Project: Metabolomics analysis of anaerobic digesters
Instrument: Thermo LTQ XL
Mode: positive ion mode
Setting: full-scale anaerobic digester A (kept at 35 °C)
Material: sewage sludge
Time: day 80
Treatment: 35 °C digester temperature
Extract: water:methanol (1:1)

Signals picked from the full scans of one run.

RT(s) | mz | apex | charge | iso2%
366 | 466.372 | 8.1e3 | - | -
367 | 104.992 | 3.6e4 | - | -
367 | 455.188 | 2.2e5 | 1 | -
367 | 495.193 | 1.4e4 | - | -
367 | 250.079 | 1.2e4 | - | -
368 | 254.175 | 4.3e4 | 1 | -
368 | 448.274 | 2.6e4 | - | -
368 | 286.150 | 2.4e4 | - | -
368 | 430.264 | 2.2e4 | - | -
368 | 471.182 | 1.4e4 | - | -
368 | 113.071 | 1.1e4 | - | -
368 | 419.276 | 9.6e3 | - | -
369 | 503.376 | 1.0e4 | - | -
369 | 435.250 | 8.2e3 | - | -
370 | 114.893 | 9.1e3 | - | -
371 | 307.063 | 8.6e3 | - | -
371 | 308.058 | 8.3e3 | - | -
373 | 459.350 | 1.5e4 | - | -
373 | 498.400 | 1.5e4 | - | -
373 | 190.012 | 1.4e4 | - | -
374 | 453.333 | 1.8e4 | - | -
374 | 475.308 | 1.4e4 | - | -
374 | 369.261 | 1.1e4 | - | -
374 | 451.193 | 8.2e3 | - | -
375 | 120.966 | 2.5e4 | - | -
376 | 511.395 | 1.4e5 | - | -
376 | 104.992 | 2.3e4 | - | -
376 | 469.203 | 1.4e4 | - | -
376 | 379.147 | 9.0e3 | - | -
376 | 361.225 | 8.7e3 | - | -
376 | 79.989 | 2.8e5 | - | -
376 | 290.085 | 1.3e4 | - | -
376 | 507.368 | 1.0e4 | - | -
376 | 386.238 | 8.6e3 | - | -
377 | 326.378 | 1.2e5 | 1 | -
377 | 453.357 | 1.5e4 | - | -
378 | 306.059 | 7.1e4 | - | -
378 | 512.398 | 3.9e4 | - | -
378 | 475.341 | 1.8e4 | - | -
378 | 435.326 | 8.2e3 | - | -
379 | 60.044 | 2.7e5 | - | -
379 | 286.118 | 1.2e4 | - | -
379 | 526.430 | 9.2e3 | - | -
379 | 498.238 | 8.8e3 | - | -
380 | 326.156 | 9.2e3 | - | -
380 | 343.215 | 8.0e3 | - | -
381 | 165.109 | 2.4e4 | - | -
381 | 286.310 | 1.1e4 | - | -
381 | 344.227 | 1.0e4 | - | -
382 | 476.305 | 7.0e4 | 1 | -
382 | 497.234 | 2.7e4 | - | -
382 | 408.331 | 1.7e4 | - | -
382 | 541.259 | 8.7e3 | - | -
383 | 391.284 | 8.1e3 | - | -
384 | 83.060 | 1.5e4 | - | -
385 | 88.075 | 9.7e4 | - | -
385 | 270.315 | 3.8e4 | 1 | -
385 | 360.222 | 3.8e4 | - | -
385 | 302.268 | 9.2e3 | - | -
385 | 60.044 | 2.6e5 | - | -
385 | 332.330 | 3.5e4 | - | -
385 | 356.388 | 2.6e4 | - | -
386 | 111.066 | 2.6e4 | - | -
386 | 124.086 | 1.9e4 | - | -
386 | 413.287 | 1.2e4 | - | -
387 | 230.247 | 7.9e4 | 1 | -
387 | 244.092 | 7.7e4 | - | -
387 | 165.109 | 3.0e4 | - | -
387 | 83.060 | 1.6e4 | - | -
387 | 438.378 | 1.5e4 | - | -
387 | 303.308 | 1.1e4 | - | -
388 | 60.044 | 2.9e5 | - | -
388 | 406.202 | 1.2e5 | 1 | -
388 | 474.290 | 1.9e4 | 1 | -
388 | 113.071 | 1.2e4 | - | -
388 | 429.260 | 1.2e4 | - | -
388 | 419.276 | 1.1e4 | - | -
388 | 397.294 | 9.2e3 | - | -
388 | 218.211 | 8.1e3 | - | -
389 | 304.299 | 3.6e5 | 1 | -
389 | 79.989 | 2.3e5 | - | -
389 | 342.212 | 6.2e4 | - | -
389 | 381.152 | 2.4e4 | - | -
389 | 363.141 | 2.1e4 | - | -
389 | 282.048 | 1.2e4 | - | -
389 | 400.356 | 1.0e4 | - | -
389 | 399.358 | 9.4e3 | - | -
389 | 170.128 | 9.3e3 | - | -
389 | 340.357 | 8.2e3 | - | -
390 | 101.071 | 2.6e5 | - | -
390 | 328.321 | 3.5e4 | 1 | -
392 | 192.141 | 9.6e3 | - | -
393 | 274.294 | 3.3e4 | - | -
393 | 274.237 | 1.2e4 | - | -
393 | 325.072 | 9.2e3 | - | -
393 | 274.325 | 8.6e3 | - | -
394 | 274.258 | 4.4e4 | - | -
394 | 274.290 | 3.2e4 | - | -
394 | 274.208 | 2.6e4 | - | -
394 | 274.405 | 2.6e4 | - | -
394 | 274.251 | 2.5e4 | - | -
394 | 274.339 | 2.5e4 | - | -
394 | 274.238 | 2.2e4 | - | -
394 | 268.096 | 1.7e4 | - | -
394 | 365.178 | 1.4e4 | - | -
394 | 114.091 | 1.0e4 | - | -
395 | 300.289 | 2.7e5 | 1 | -
395 | 274.265 | 9.7e4 | - | -
395 | 287.116 | 4.5e4 | - | -
395 | 274.247 | 2.1e4 | - | -
395 | 391.352 | 9.7e3 | - | -
395 | 457.312 | 8.8e3 | - | -
395 | 358.342 | 8.5e4 | 1 | -
395 | 212.118 | 1.2e4 | - | -
395 | 112.625 | 9.3e3 | - | -
395 | 473.286 | 8.5e3 | - | -
396 | 274.267 | 1.3e5 | - | -
396 | 274.279 | 1.3e5 | 1 | -
396 | 274.281 | 1.1e5 | 1 | -
397 | 286.273 | 6.8e4 | 1 | -
397 | 274.287 | 4.4e4 | - | -
397 | 274.254 | 3.8e4 | - | -
397 | 274.290 | 2.8e4 | - | -
398 | 112.888 | 1.6e4 | - | -
398 | 286.118 | 1.2e4 | - | -
398 | 495.219 | 9.9e3 | - | -
398 | 102.074 | 9.6e3 | - | -
399 | 275.271 | 4.3e4 | - | -
400 | 276.280 | 1.5e5 | 1 | -
400 | 368.424 | 3.2e4 | 1 | -
400 | 318.279 | 2.7e4 | - | -
400 | 330.311 | 2.2e4 | - | -
400 | 342.372 | 1.1e4 | - | -
401 | 520.331 | 6.7e4 | 1 | -
401 | 272.258 | 6.2e4 | 1 | -
401 | 274.287 | 3.8e4 | - | -
401 | 274.304 | 2.0e4 | - | -
402 | 541.260 | 2.3e4 | - | -
402 | 279.158 | 1.1e4 | - | -
402 | 81.044 | 9.4e3 | - | -
403 | 101.070 | 3.4e5 | - | -
403 | 60.044 | 3.1e5 | - | -
403 | 274.268 | 1.2e5 | 1 | -
403 | 287.116 | 4.8e4 | - | -
403 | 274.296 | 2.1e4 | - | -
403 | 526.430 | 1.0e4 | - | -
403 | 258.242 | 3.1e5 | 1 | -
403 | 123.091 | 1.2e5 | - | -
403 | 274.264 | 7.2e4 | - | -
403 | 316.295 | 3.1e4 | - | -
403 | 672.489 | 1.8e4 | 2 | -
403 | 247.245 | 1.5e4 | - | -
403 | 730.531 | 1.3e4 | - | -
403 | 331.339 | 7.6e3 | - | -
404 | 242.284 | 1.6e5 | - | -
404 | 284.098 | 7.4e4 | 1 | -
404 | 322.054 | 1.8e4 | - | -
405 | 614.446 | 3.8e4 | 2 | -
405 | 643.468 | 2.4e4 | 2 | -
405 | 566.869 | 1.1e4 | - | -
406 | 585.425 | 4.9e4 | 2 | -
406 | 302.305 | 4.8e4 | - | -
406 | 274.238 | 1.9e4 | - | -
406 | 325.072 | 8.5e3 | - | -
406 | 496.383 | 8.3e3 | - | -
407 | 527.885 | 2.9e4 | 2 | -
407 | 503.376 | 1.2e4 | - | -
407 | 537.848 | 7.8e3 | - | -
408 | 556.404 | 4.7e4 | 2 | -
408 | 284.330 | 3.2e4 | - | -
408 | 508.827 | 1.7e4 | - | -
408 | 274.257 | 1.6e4 | - | -
408 | 112.888 | 9.6e3 | - | -
408 | 463.301 | 8.5e3 | - | -
409 | 60.044 | 3.7e5 | - | -
409 | 246.242 | 1.1e5 | - | -
409 | 243.287 | 2.7e4 | - | -
409 | 358.367 | 2.3e4 | - | -
410 | 527.383 | 5.2e4 | - | -
410 | 165.109 | 4.5e4 | - | -
410 | 498.362 | 4.4e4 | 2 | -
410 | 111.066 | 1.8e4 | - | -
410 | 260.222 | 1.1e4 | - | -
410 | 96.921 | 9.4e3 | - | -
410 | 313.154 | 9.1e3 | - | -
410 | 256.257 | 8.3e3 | - | -
411 | 330.336 | 3.5e4 | 1 | -
411 | 362.326 | 2.9e4 | - | -
411 | 320.294 | 2.8e4 | 1 | -
411 | 438.378 | 8.0e3 | - | -
411 | 578.417 | 1.4e4 | - | -
411 | 124.086 | 1.0e4 | - | -
411 | 539.245 | 1.0e4 | - | -
411 | 316.320 | 8.6e3 | - | -
412 | 274.267 | 3.9e4 | - | -
412 | 274.281 | 3.6e4 | - | -
412 | 518.316 | 2.1e4 | - | -
412 | 636.458 | 9.9e3 | - | -
412 | 256.300 | 9.8e3 | - | -
412 | 151.096 | 7.9e3 | - | -
413 | 356.352 | 2.5e4 | 1 | -
413 | 414.320 | 2.3e4 | - | -
413 | 325.226 | 1.4e4 | - | -
413 | 164.114 | 1.3e4 | - | -
413 | 746.529 | 1.1e4 | - | -
413 | 373.350 | 1.0e4 | - | -
413 | 523.301 | 9.9e3 | - | -
414 | 244.263 | 3.0e5 | 1 | -
414 | 536.326 | 3.0e4 | - | -
414 | 370.331 | 2.2e4 | - | -
414 | 81.987 | 1.3e4 | - | -
414 | 146.093 | 9.4e3 | - | -
414 | 325.072 | 8.7e3 | - | -
415 | 228.268 | 4.8e4 | 1 | -
415 | 214.252 | 2.8e4 | - | -
415 | 176.139 | 2.2e4 | - | -
415 | 219.214 | 1.1e4 | - | -
415 | 344.166 | 7.7e3 | - | -
416 | 171.149 | 5.5e4 | - | -
416 | 549.396 | 1.1e4 | - | -
416 | 325.227 | 1.0e4 | - | -
416 | 81.044 | 9.8e3 | - | -
416 | 491.355 | 9.8e3 | - | -
416 | 452.394 | 7.7e3 | - | -
417 | 303.308 | 1.2e4 | - | -
418 | 79.989 | 2.6e5 | - | -
418 | 572.399 | 2.2e4 | - | -
418 | 101.069 | 8.1e3 | - | -
418 | 600.431 | 8.1e3 | - | -
419 | 218.211 | 7.7e4 | - | -
419 | 564.357 | 6.9e4 | 1 | -
419 | 372.347 | 4.5e4 | - | -
419 | 630.442 | 1.9e4 | - | -
419 | 275.175 | 1.5e4 | - | -
419 | 429.318 | 1.0e4 | - | -
419 | 557.256 | 9.6e3 | - | -
420 | 571.411 | 8.4e3 | - | -
420 | 118.086 | 5.2e4 | - | -
420 | 585.287 | 2.9e4 | - | -
420 | 286.310 | 8.0e3 | - | -
421 | 200.237 | 1.0e5 | 1 | -
421 | 165.109 | 5.1e4 | - | -
421 | 278.211 | 2.3e4 | - | -
421 | 170.128 | 1.2e4 | - | -
422 | 186.221 | 8.4e4 | 1 | -
422 | 232.253 | 1.4e4 | - | -
422 | 588.407 | 1.1e4 | - | -
422 | 577.354 | 1.0e4 | - | -
423 | 230.253 | 2.6e4 | - | -
423 | 164.106 | 2.3e4 | - | -
423 | 230.242 | 1.8e4 | - | -
423 | 286.119 | 1.7e4 | - | -
423 | 286.106 | 8.5e3 | - | -
424 | 60.044 | 3.7e5 | - | -
424 | 258.279 | 3.8e4 | 1 | -
424 | 514.357 | 1.8e4 | - | -
424 | 104.992 | 1.3e4 | - | -
425 | 114.091 | 1.7e4 | - | -
425 | 262.201 | 1.3e4 | - | -
425 | 267.172 | 8.4e3 | - | -
426 | 288.253 | 7.0e4 | 1 | -
426 | 165.109 | 4.9e4 | - | -
426 | 321.151 | 2.5e4 | - | -
427 | 334.295 | 3.6e4 | - | -
427 | 519.312 | 1.1e4 | - | -
427 | 535.286 | 9.5e3 | - | -
428 | 719.462 | 1.3e4 | - | -
428 | 601.281 | 1.1e4 | - | -
428 | 398.001 | 8.7e3 | - | -
429 | 69.044 | 2.4e4 | - | -
429 | 456.315 | 1.3e4 | - | -
430 | 403.229 | 2.6e4 | - | -
430 | 146.980 | 1.7e4 | - | -
430 | 334.273 | 1.3e4 | - | -
430 | 202.216 | 1.2e4 | - | -
430 | 96.921 | 1.1e4 | - | -
431 | 60.044 | 3.7e5 | - | -
431 | 79.989 | 3.3e5 | - | -
431 | 130.158 | 2.8e5 | 1 | -
431 | 123.091 | 1.9e5 | - | -
431 | 337.125 | 2.2e4 | - | -
431 | 461.271 | 9.5e3 | - | -
432 | 398.274 | 2.1e4 | - | -
432 | 286.119 | 1.8e4 | - | -
432 | 81.987 | 1.6e4 | - | -
433 | 287.116 | 7.6e4 | - | -
433 | 608.384 | 6.3e4 | 1 | -
433 | 562.342 | 2.1e4 | - | -
433 | 580.352 | 2.0e4 | - | -
433 | 316.196 | 1.4e4 | - | -
434 | 286.273 | 1.7e5 | 1 | -
434 | 629.313 | 2.8e4 | - | -
434 | 102.074 | 1.8e4 | - | -
435 | 340.238 | 1.7e4 | - | -
435 | 124.086 | 9.0e3 | - | -
436 | 392.221 | 1.5e4 | - | -
436 | 60.044 | 3.6e5 | - | -
436 | 164.106 | 3.1e4 | - | -
436 | 303.141 | 1.6e4 | - | -
436 | 81.044 | 1.0e4 | - | -
436 | 194.591 | 8.2e3 | - | -
437 | 345.188 | 4.2e4 | 1 | -
437 | 606.368 | 1.2e4 | - | -
437 | 164.115 | 1.1e4 | - | -
438 | 279.170 | 4.2e4 | - | -
439 | 146.093 | 1.1e4 | - | -
440 | 274.237 | 1.7e4 | - | -
440 | 361.162 | 1.4e4 | - | -
440 | 288.116 | 1.1e4 | - | -
441 | 165.109 | 5.9e4 | - | -
441 | 251.069 | 9.4e3 | - | -
442 | 319.115 | 1.1e5 | 1 | 9
442 | 361.228 | 3.8e4 | - | -
442 | 399.358 | 2.2e4 | - | -
442 | 624.379 | 2.0e4 | - | -
442 | 83.060 | 1.5e4 | - | -
442 | 398.002 | 1.3e4 | - | -
443 | 298.185 | 9.2e4 | 1 | -
443 | 286.107 | 1.4e4 | - | -
444 | 717.466 | 3.7e5 | 1 | 6
444 | 546.398 | 1.7e4 | - | -
444 | 340.233 | 1.2e4 | - | -
444 | 364.091 | 1.1e4 | - | -
444 | 287.116 | 9.0e4 | - | -
444 | 340.259 | 8.7e4 | 2 | -
444 | 698.484 | 2.5e4 | 2 | -
444 | 361.730 | 2.4e4 | - | -
444 | 325.072 | 1.8e4 | - | -
444 | 389.214 | 1.2e4 | - | -
444 | 199.039 | 9.0e3 | - | -
444 | 266.156 | 8.7e3 | - | -
445 | 737.564 | 1.6e5 | 1 | -
445 | 652.410 | 5.3e4 | 1 | -
445 | 287.146 | 2.8e4 | - | -
445 | 754.438 | 1.7e4 | - | -
445 | 438.378 | 1.4e4 | - | -
445 | 66.149 | 9.6e3 | - | -
445 | 280.173 | 9.4e3 | - | -
446 | 60.044 | 3.6e5 | - | -
446 | 265.154 | 1.4e4 | - | -
446 | 391.284 | 1.0e4 | - | -
447 | 673.340 | 2.6e4 | - | -
447 | 261.159 | 1.7e4 | - | -
447 | 124.086 | 1.1e4 | - | -
448 | 753.434 | 4.2e4 | - | -
448 | 250.179 | 2.4e4 | - | -
448 | 286.119 | 1.5e4 | - | -
448 | 77.071 | 8.5e3 | - | -
449 | 74.096 | 5.3e4 | - | -
449 | 268.097 | 2.6e4 | - | -
449 | 264.195 | 1.4e4 | - | -
449 | 679.489 | 1.1e4 | - | -
450 | 164.106 | 3.1e4 | - | -
450 | 81.987 | 2.1e4 | - | -
450 | 336.289 | 7.7e3 | - | -
451 | 118.086 | 2.7e4 | - | -
451 | 192.141 | 2.3e4 | - | -
451 | 755.431 | 1.4e4 | - | -
451 | 260.221 | 1.2e4 | - | -
452 | 79.989 | 3.5e5 | - | -
452 | 331.172 | 1.8e4 | - | -
452 | 197.164 | 1.3e4 | - | -
452 | 120.966 | 1.3e4 | - | -
452 | 645.308 | 1.1e4 | - | -
452 | 207.159 | 9.8e3 | - | -
452 | 415.324 | 8.9e3 | - | -
452 | 60.044 | 3.9e5 | - | -
452 | 199.180 | 1.2e4 | - | -
452 | 358.269 | 1.2e4 | - | -
453 | 343.296 | 9.0e3 | - | -
454 | 123.091 | 3.9e5 | - | -
454 | 289.096 | 2.3e4 | - | -
454 | 288.117 | 1.1e4 | - | -
454 | 81.044 | 9.4e3 | - | -
455 | 155.154 | 3.0e4 | - | -
455 | 192.141 | 2.8e4 | - | -
455 | 247.209 | 2.0e4 | - | -
455 | 164.103 | 1.4e4 | - | -
455 | 243.287 | 1.1e4 | - | -
455 | 79.029 | 8.0e3 | - | -
456 | 696.437 | 2.7e4 | - | -
457 | 165.109 | 8.1e4 | 1 | -
457 | 717.367 | 1.8e4 | 1 | -
457 | 380.254 | 1.5e4 | - | -
457 | 364.091 | 1.1e4 | - | -
458 | 246.206 | 1.6e5 | - | -
459 | 60.044 | 3.7e5 | - | -
459 | 112.895 | 2.3e4 | - | -
459 | 144.080 | 2.1e4 | - | -
459 | 161.107 | 2.0e4 | - | -
459 | 95.060 | 9.4e3 | - | -
459 | 337.212 | 8.9e3 | - | -
459 | 281.116 | 8.5e3 | - | -
459 | 375.198 | 7.7e3 | - | -
460 | 689.335 | 9.8e3 | - | -
460 | 140.001 | 7.0e4 | - | -
460 | 262.201 | 1.6e4 | - | -
461 | 286.106 | 1.2e4 | - | -
461 | 122.096 | 1.1e4 | - | -
462 | 370.179 | 3.2e4 | - | -
